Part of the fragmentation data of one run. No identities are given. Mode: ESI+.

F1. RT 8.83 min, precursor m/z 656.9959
- LARGE: 87.0453, 99.0808, 108.0879, 115.0769, 117.0921, 157.1228, 175.1351, 186.1262, 233.1765, 255.1602, 291.2170, 313.2021, 331.2134, 338.1110, 371.2443, 389.2542, 390.2577, 429.2845, 445.2838, 447.2966, 448.2991, 487.3307, 505.3403, 561.3649, 563.3807, 564.3865, 619.4093, 621.4234

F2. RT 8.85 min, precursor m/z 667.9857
- LARGE: 81.0324, 99.0821, 108.0868, 115.0769, 117.0914, 157.1075, 175.1357, 176.1387, 186.1261, 233.1766, 255.1562, 313.2060, 331.2075, 365.1373, 371.2383, 389.2529, 390.2660, 407.2058, 429.2880, 447.2954, 503.3172, 505.3385, 506.3357, 563.3832, 564.3842, 621.4231, 622.4292, 665.4700

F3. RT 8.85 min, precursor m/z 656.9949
- LARGE: 87.0453, 99.0810, 108.0873, 115.0758, 117.0919, 157.1052, 157.1232, 175.1348, 186.1262, 233.1764, 255.1569, 313.2013, 331.2131, 339.1176, 371.2460, 389.2540, 390.2575, 429.2854, 447.2966, 448.3033, 503.3247, 505.3414, 506.3424, 561.3659, 563.3827, 564.3845, 621.4272, 622.4282

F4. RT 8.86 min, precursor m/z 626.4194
- LARGE: 623.0369, 624.0391, 626.4191
- SMALL: 87.0438, 337.1063, 476.9928, 478.9976, 540.0085, 541.0122, 559.0295, 603.4147, 603.9244, 622.0335, 623.9763, 624.3654

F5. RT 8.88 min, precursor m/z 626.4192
- LARGE: 541.0138, 623.0366, 624.0356, 626.4171
- SMALL: 87.0448, 337.1056, 393.9719, 476.9995, 477.9931, 478.9899, 540.0163, 559.0281, 603.9175, 604.4210, 622.0419, 622.9250, 623.4543

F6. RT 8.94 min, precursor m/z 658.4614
- LARGE: 97.0654, 115.0759, 117.0904, 173.1186, 311.1804, 369.2242, 387.2381, 445.2812, 503.3192, 655.4343, 655.9356, 656.4453
- SMALL: 81.0337, 99.0816, 116.0804, 156.0959, 157.1199, 233.1763, 312.1847, 323.0786, 329.1927, 388.2415, 389.2476, 447.2935, 501.3191, 562.3592, 563.3845, 619.4055

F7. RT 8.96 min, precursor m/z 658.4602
- LARGE: 97.0653, 115.0765, 156.0951, 311.1832, 387.2350, 445.2838, 503.3186, 655.4335, 655.9384, 656.4390
- SMALL: 81.0326, 99.0804, 116.0767, 117.0929, 173.1208, 175.1335, 233.1768, 329.1960, 369.2278, 389.2512, 447.2922, 561.3691, 562.3609, 563.3839, 619.4001, 621.4216, 632.9405, 656.9357

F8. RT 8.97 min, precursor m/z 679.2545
- LARGE: 337.1051, 365.1370, 366.1395
- SMALL: 108.0866, 117.0910, 175.1327, 338.1104, 677.3940

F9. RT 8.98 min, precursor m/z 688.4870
- LARGE: 99.0806, 117.0909, 157.1223, 175.1335, 186.1227, 233.1744, 313.1967, 331.2106, 371.2419, 389.2494, 390.2525, 447.2921, 479.2548, 487.3318, 497.2690, 505.3349, 563.3835, 621.4196, 679.4608, 680.4722, 686.4368, 686.9572
- SMALL: 115.0732, 118.0937, 157.1019, 215.0172, 561.3567, 622.4197

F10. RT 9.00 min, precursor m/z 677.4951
- LARGE: 117.0911, 175.1330, 337.1051, 365.1355, 366.1380
- SMALL: 87.0448, 99.0805, 108.0865, 115.0757, 137.1070, 157.1228, 176.1340, 233.1736, 291.2172, 338.1092, 367.1371

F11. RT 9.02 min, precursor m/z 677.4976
- LARGE: 108.0861, 117.0911, 175.1326, 337.1045, 365.1350, 366.1396
- SMALL: 79.0672, 87.0449, 99.0810, 115.0751, 137.1069, 157.1228, 233.1748, 291.2177, 338.1069, 675.4579

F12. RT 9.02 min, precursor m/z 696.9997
- LARGE: 81.0306, 99.0825, 115.0757, 117.0914, 157.1049, 175.1323, 186.1246, 215.1442, 233.1735, 255.1543, 313.2021, 314.2018, 331.2082, 389.2495, 429.2817, 445.2767, 447.2906, 448.2996, 503.3121, 505.3314, 506.3323, 545.3676, 561.3644, 563.3778, 564.3838, 621.4197, 623.4290, 679.4527

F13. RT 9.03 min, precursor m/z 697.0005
- LARGE: 99.0801, 115.0742, 117.0914, 118.0947, 157.1051, 157.1217, 175.1320, 176.1351, 186.1236, 233.1743, 255.1570, 313.1986, 331.2099, 371.2436, 389.2512, 390.2590, 429.2847, 447.2925, 448.2971, 505.3357, 506.3359, 545.3707, 563.3769, 564.3813, 621.4224, 622.4240, 679.4607, 695.4738

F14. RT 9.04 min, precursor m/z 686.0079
- LARGE: 99.0808, 108.0859, 115.0751, 117.0910, 157.1041, 157.1232, 175.1325, 186.1245, 233.1738, 255.1576, 291.2162, 313.1982, 331.2089, 371.2398, 389.2509, 447.2914, 448.2955, 505.3351, 506.3397, 561.3692, 563.3785, 564.3794, 619.4034, 621.4193, 622.4207, 679.4578, 680.4645
- SMALL: 390.2536

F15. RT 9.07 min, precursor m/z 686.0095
- LARGE: 99.0786, 115.0755, 117.0913, 157.1046, 157.1218, 175.1330, 186.1226, 233.1757, 313.1967, 331.2114, 371.2397, 387.2365, 389.2489, 390.2584, 429.2816, 445.2804, 447.2933, 448.2972, 503.3200, 505.3356, 506.3416, 561.3605, 563.3770, 564.3779, 621.4199, 622.4163, 679.4636, 680.4681

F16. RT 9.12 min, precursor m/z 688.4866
- LARGE: 115.0751, 117.0911, 157.1213, 173.1159, 175.1334, 231.1599, 311.1812, 313.2012, 329.1919, 331.2090, 387.2366, 389.2493, 445.2741, 447.2931, 503.3216, 505.3353, 561.3619, 563.3771, 621.4221, 677.4407, 679.4590, 684.9496
- SMALL: 97.0641, 99.0797, 233.1748, 255.1570, 369.2228, 390.2520

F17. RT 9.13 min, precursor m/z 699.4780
- LARGE: 699.4771
- SMALL: 115.0754, 117.0907, 133.0830, 157.1095, 173.1200, 175.1313, 184.0723, 185.1179, 186.1223, 215.1457, 233.1749, 311.1808, 313.2025, 329.1937, 387.2316, 388.2417, 389.2507, 445.2825, 447.2904, 505.3394, 563.3765, 621.4193, 679.4608, 680.4580, 696.4675, 697.4653, 697.9373

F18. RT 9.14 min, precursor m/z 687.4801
- LARGE: 97.0647, 115.0752, 116.0788, 117.0906, 175.1311, 185.1152, 231.1588, 311.1873, 329.1940, 387.2339, 389.2506, 445.2773, 447.2956, 503.3172, 505.3302, 561.3619, 563.3727, 619.4052, 684.4563, 684.9590, 685.4578, 685.9597
- SMALL: 157.1211, 173.1188, 184.0730, 233.1750, 337.1035, 679.4495

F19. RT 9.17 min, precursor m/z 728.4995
- LARGE: 184.0731, 728.5001
- SMALL: 81.0316, 115.0753, 117.0904, 157.1214, 175.1318, 185.0764, 186.1232, 233.1747, 291.2219, 313.1982, 337.1071, 389.2553, 447.2947, 448.2951, 505.3406, 563.3768, 564.3777, 621.4176, 679.4625, 724.9704, 725.4711, 725.9734, 726.4678

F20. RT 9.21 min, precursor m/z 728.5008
- LARGE: 184.0733, 728.4998
- SMALL: 99.0819, 117.0912, 157.1047, 175.1336, 186.1253, 215.1465, 233.1756, 255.1552, 291.2192, 313.1983, 331.2101, 389.2495, 429.2829, 447.2927, 448.2948, 503.3180, 505.3351, 506.3369, 563.3750, 564.3799, 621.4192, 622.4278, 679.4583, 680.4660, 724.9656, 725.4775

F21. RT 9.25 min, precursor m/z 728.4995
- LARGE: 728.4993
- SMALL: 81.0320, 99.0807, 115.0760, 117.0909, 157.1051, 157.1212, 175.1324, 184.0725, 186.1242, 215.1446, 233.1752, 313.1991, 331.2100, 337.1021, 371.2401, 389.2517, 447.2923, 448.2942, 505.3338, 506.3382, 563.3762, 564.3822, 621.4197, 622.4226, 679.4611, 680.4688, 724.9620

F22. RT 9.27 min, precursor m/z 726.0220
- LARGE: 115.0755, 117.0903, 157.1042, 157.1228, 175.1324, 184.0733, 186.1232, 215.1423, 233.1751, 313.1968, 331.2107, 337.1046, 387.2354, 389.2523, 445.2785, 447.2928, 448.2963, 505.3335, 506.3399, 561.3651, 563.3778, 564.3810, 621.4188, 622.4180, 679.4553, 680.4611, 723.3909, 724.4678

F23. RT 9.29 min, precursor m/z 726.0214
- LARGE: 115.0758, 117.0900, 157.1040, 157.1222, 175.1325, 184.0720, 186.1249, 215.1439, 233.1743, 313.1977, 331.2072, 337.1039, 387.2368, 389.2510, 445.2749, 447.2924, 448.2944, 503.3223, 505.3341, 506.3349, 561.3588, 563.3746, 564.3794, 621.4183, 679.4614, 680.4681, 723.3932, 724.4651

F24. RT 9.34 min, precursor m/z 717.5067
- LARGE: 115.0750, 117.0908, 184.0731, 387.2365, 445.2768, 447.2974, 503.3203, 505.3329, 561.3596, 563.3708, 713.9769, 714.4775, 714.9806, 715.4833
- SMALL: 97.0642, 157.1031, 175.1331, 185.1168, 233.1730, 311.1813, 329.1913, 389.2521, 446.2814, 621.4166, 622.4165, 677.4407, 679.4609, 713.4816

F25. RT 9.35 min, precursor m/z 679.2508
- LARGE: 337.1046, 338.1066, 365.1355, 366.1391
- SMALL: 101.0583, 367.1393

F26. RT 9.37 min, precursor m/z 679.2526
- LARGE: 337.1048, 338.1088, 365.1364, 366.1405
- SMALL: 367.1413, 677.4664

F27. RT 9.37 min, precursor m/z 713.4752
- LARGE: 713.4757
- SMALL: 81.0316, 87.0449, 115.0753, 117.0925, 157.1237, 175.1323, 200.1221, 203.1264, 233.1760, 262.2505, 280.2641, 337.1050, 341.1932, 389.2483, 417.2496, 445.2814, 447.2913, 475.2901, 503.3192, 505.3326, 563.3793, 621.4252, 679.4596, 690.4777, 690.9749, 691.4769, 692.6549

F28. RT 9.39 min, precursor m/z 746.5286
- LARGE: 99.0806, 108.0872, 115.0756, 117.0910, 157.1042, 175.1333, 184.0713, 186.1250, 233.1751, 313.1971, 331.2086, 371.2409, 389.2520, 390.2536, 445.2815, 447.2926, 448.2987, 505.3357, 506.3370, 563.3776, 564.3756, 619.4037, 621.4186, 622.4207, 679.4563, 680.4701, 737.5041, 738.5081

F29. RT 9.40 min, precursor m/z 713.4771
- LARGE: 713.4764
- SMALL: 81.0326, 87.0449, 99.0810, 115.0744, 117.0909, 157.1030, 157.1236, 175.1328, 203.1284, 261.1707, 262.2523, 313.2043, 337.1049, 341.1958, 389.2531, 417.2471, 418.2502, 447.2929, 475.2886, 505.3349, 563.3835, 621.4208, 679.4620, 690.4777, 690.9711, 691.4723, 692.6581

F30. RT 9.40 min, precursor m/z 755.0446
- LARGE: 99.0813, 115.0753, 117.0912, 157.1028, 157.1221, 175.1331, 184.0740, 186.1248, 233.1754, 244.1678, 291.2166, 313.1984, 331.2095, 389.2500, 390.2543, 445.2803, 447.2925, 448.2984, 505.3366, 506.3387, 563.3768, 564.3804, 621.4189, 622.4285, 679.4597, 680.4658, 737.5046, 738.5088

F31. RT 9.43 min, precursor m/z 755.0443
- LARGE: 81.0320, 99.0809, 115.0752, 117.0911, 157.1034, 157.1223, 175.1323, 186.1253, 215.1456, 233.1748, 244.1654, 313.1951, 331.2092, 389.2499, 390.2542, 447.2935, 448.2959, 503.3197, 505.3347, 506.3367, 563.3750, 564.3827, 621.4178, 622.4229, 679.4605, 680.4605, 737.5018, 738.4999

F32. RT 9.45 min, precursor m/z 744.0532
- LARGE: 87.0456, 99.0806, 108.0863, 115.0755, 117.0909, 157.1033, 157.1227, 175.1327, 186.1236, 233.1746, 313.1994, 331.2089, 371.2392, 387.2352, 389.2497, 445.2770, 447.2939, 448.2960, 503.3182, 505.3351, 506.3377, 561.3618, 563.3767, 564.3795, 621.4172, 622.4247, 679.4595, 737.5032

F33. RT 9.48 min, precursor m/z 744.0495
- LARGE: 99.0809, 115.0756, 117.0913, 157.1037, 157.1220, 175.1332, 185.1155, 186.1247, 233.1759, 255.1571, 313.1969, 331.2106, 387.2349, 389.2501, 445.2781, 447.2946, 448.2967, 503.3154, 505.3332, 561.3597, 563.3747, 619.4072, 621.4183, 622.4219, 679.4641, 680.4613, 737.5070, 742.4966

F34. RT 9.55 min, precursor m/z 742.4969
- LARGE: 742.4976
- SMALL: 87.0451, 115.0755, 117.0902, 157.1215, 175.1329, 184.0726, 200.1175, 203.1286, 233.1740, 319.2155, 337.1047, 341.1935, 359.2009, 387.2379, 389.2545, 445.2811, 447.2940, 503.3207, 505.3357, 561.3589, 563.3768, 621.4186, 679.4625, 719.4926, 720.0017, 720.4999, 737.5084

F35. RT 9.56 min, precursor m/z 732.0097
- LARGE: 87.0448, 117.0917, 184.0732
- SMALL: 99.0813, 108.0866, 115.0767, 124.9997, 145.0890, 157.1225, 175.1332, 185.0782, 200.1236, 203.1306, 233.1743, 261.1720, 337.1024, 341.1939, 359.2068, 399.2329, 417.2434, 447.2891, 475.2865, 476.2899, 533.3323, 591.3797, 621.4226, 679.4557, 729.4983

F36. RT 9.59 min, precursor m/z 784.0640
- LARGE: 99.0806, 115.0740, 117.0916, 157.1028, 157.1218, 175.1325, 184.0725, 186.1238, 215.1431, 233.1735, 313.1998, 331.2092, 371.2402, 389.2515, 390.2517, 445.2795, 447.2923, 448.2947, 505.3363, 506.3393, 563.3753, 564.3757, 621.4188, 622.4218, 679.4623, 680.4641, 737.5046, 738.5085

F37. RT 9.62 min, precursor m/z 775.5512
- LARGE: 99.0808, 108.0861, 115.0754, 117.0909, 157.1030, 157.1222, 175.1327, 186.1246, 233.1738, 291.2171, 313.1993, 331.2098, 371.2397, 389.2498, 390.2541, 447.2920, 448.2958, 505.3339, 506.3369, 563.3770, 564.3821, 621.4177, 622.4233, 677.4499, 679.4627, 680.4646, 737.5017, 738.5055

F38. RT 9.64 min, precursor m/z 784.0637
- LARGE: 99.0809, 115.0756, 117.0910, 157.1059, 157.1210, 175.1325, 184.0736, 186.1243, 215.1447, 233.1746, 244.1664, 291.2170, 313.1976, 331.2101, 389.2507, 390.2500, 447.2925, 448.2940, 505.3370, 506.3406, 563.3762, 564.3803, 621.4173, 622.4203, 679.4604, 680.4635, 737.5005, 738.5067

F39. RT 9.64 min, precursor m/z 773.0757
- LARGE: 81.0318, 99.0806, 108.0866, 115.0755, 117.0911, 157.1033, 157.1227, 175.1328, 186.1242, 233.1748, 313.1989, 331.2099, 387.2357, 389.2514, 445.2760, 447.2935, 448.2954, 505.3354, 506.3378, 561.3612, 563.3766, 564.3808, 621.4188, 622.4240, 677.4422, 679.4607, 680.4626, 737.5023

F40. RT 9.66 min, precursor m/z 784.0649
- LARGE: 99.0811, 115.0751, 117.0913, 157.1048, 157.1216, 175.1332, 184.0734, 186.1249, 233.1756, 273.1852, 313.1998, 331.2113, 371.2397, 389.2512, 445.2816, 447.2915, 448.2940, 505.3360, 506.3394, 561.3602, 563.3774, 564.3824, 621.4178, 622.4201, 679.4592, 680.4661, 737.5048, 738.5062

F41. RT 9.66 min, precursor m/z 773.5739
- LARGE: 99.0808, 115.0761, 117.0913, 157.1043, 157.1217, 175.1329, 186.1247, 233.1745, 313.2000, 331.2082, 387.2363, 389.2511, 445.2784, 447.2931, 448.2977, 503.3195, 505.3349, 506.3387, 563.3766, 564.3810, 619.4028, 621.4187, 622.4224, 679.4615, 680.4642, 737.5014, 771.5178, 772.0201

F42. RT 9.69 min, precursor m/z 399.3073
- LARGE: 115.9653, 399.3080
- SMALL: 133.9756, 177.9860, 184.0721

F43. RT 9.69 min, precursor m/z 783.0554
- LARGE: 99.0816, 115.0752, 117.0912, 157.1041, 157.1225, 175.1325, 184.0720, 186.1247, 215.1456, 233.1752, 244.1678, 313.1976, 331.2104, 387.2368, 389.2505, 445.2778, 447.2915, 448.2999, 503.3186, 505.3353, 506.3362, 563.3766, 564.3758, 621.4186, 622.4259, 679.4601, 680.4617, 737.5036

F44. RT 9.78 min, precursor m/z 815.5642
- LARGE: 815.5634
- SMALL: 99.0817, 115.0760, 117.0919, 157.1041, 157.1233, 175.1318, 186.1250, 215.1463, 233.1751, 244.1643, 313.1966, 331.2127, 371.2398, 389.2475, 390.2538, 447.2951, 448.2921, 505.3322, 563.3776, 564.3906, 621.4164, 622.4265, 679.4606, 680.4642, 737.5079, 738.5024, 795.5482

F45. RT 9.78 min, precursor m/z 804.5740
- LARGE: 87.0443, 99.0803, 115.0753, 117.0913, 157.1024, 157.1217, 175.1330, 186.1250, 233.1743, 291.2197, 313.1971, 331.2098, 371.2398, 389.2511, 447.2918, 448.2998, 505.3350, 506.3373, 563.3767, 564.3825, 621.4195, 622.4250, 679.4605, 680.4655, 737.5003, 738.4980, 795.5447, 802.8905

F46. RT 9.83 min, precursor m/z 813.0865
- LARGE: 99.0809, 115.0751, 117.0918, 157.1043, 157.1212, 175.1324, 186.1243, 215.1462, 233.1745, 244.1654, 273.1866, 313.1994, 331.2104, 389.2513, 447.2935, 448.2982, 503.3194, 505.3339, 506.3356, 563.3772, 564.3763, 621.4189, 622.4159, 679.4606, 680.4649, 737.5013, 738.5083, 795.5502

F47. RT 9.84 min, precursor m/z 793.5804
- LARGE: 87.0444, 99.0808, 108.0867, 115.0748, 117.0912, 137.1073, 157.1226, 159.1382, 166.1283, 175.1330, 233.1750, 291.2147, 309.2280, 367.2687
- SMALL: 79.0650, 101.0964, 118.0948, 158.1260, 173.1169, 176.1365, 195.1485, 204.1538, 215.1633, 234.1776, 251.1829, 349.2574, 425.3085, 483.3613

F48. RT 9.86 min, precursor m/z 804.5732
- LARGE: 99.0805, 115.0756, 117.0913, 157.1041, 157.1220, 175.1330, 186.1242, 233.1747, 313.1979, 331.2080, 389.2515, 445.2763, 447.2923, 448.2973, 503.3188, 505.3338, 506.3382, 563.3765, 564.3776, 621.4199, 622.4225, 679.4601, 680.4659, 737.5025, 738.5061, 795.5449, 796.5471, 801.0415

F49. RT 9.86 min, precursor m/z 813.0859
- LARGE: 99.0801, 115.0750, 117.0912, 157.1045, 157.1215, 175.1329, 186.1242, 215.1455, 233.1749, 244.1659, 313.1979, 331.2118, 389.2511, 447.2916, 448.2956, 503.3167, 505.3345, 506.3364, 561.3619, 563.3765, 564.3777, 621.4161, 622.4226, 679.4575, 680.4614, 737.5038, 738.5049, 795.5452

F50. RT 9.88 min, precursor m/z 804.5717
- LARGE: 99.0805, 115.0756, 117.0916, 157.1039, 157.1224, 175.1327, 186.1237, 233.1741, 313.1976, 331.2077, 387.2333, 389.2509, 445.2775, 447.2919, 448.2940, 503.3169, 505.3348, 506.3361, 563.3779, 621.4178, 622.4248, 679.4614, 680.4628, 737.5026, 738.5067, 795.5410, 801.0397, 801.5431

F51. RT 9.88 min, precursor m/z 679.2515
- LARGE: 337.1045, 338.1090, 365.1359, 366.1392
- SMALL: 367.1428

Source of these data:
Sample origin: Homo sapiens
Instrument: maXis
Preparation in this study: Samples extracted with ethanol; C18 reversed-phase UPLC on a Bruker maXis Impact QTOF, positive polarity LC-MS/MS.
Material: feces
Clinical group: healthy late preterm infant
Method: C18 RP-UPLC maXis Impact positive mode
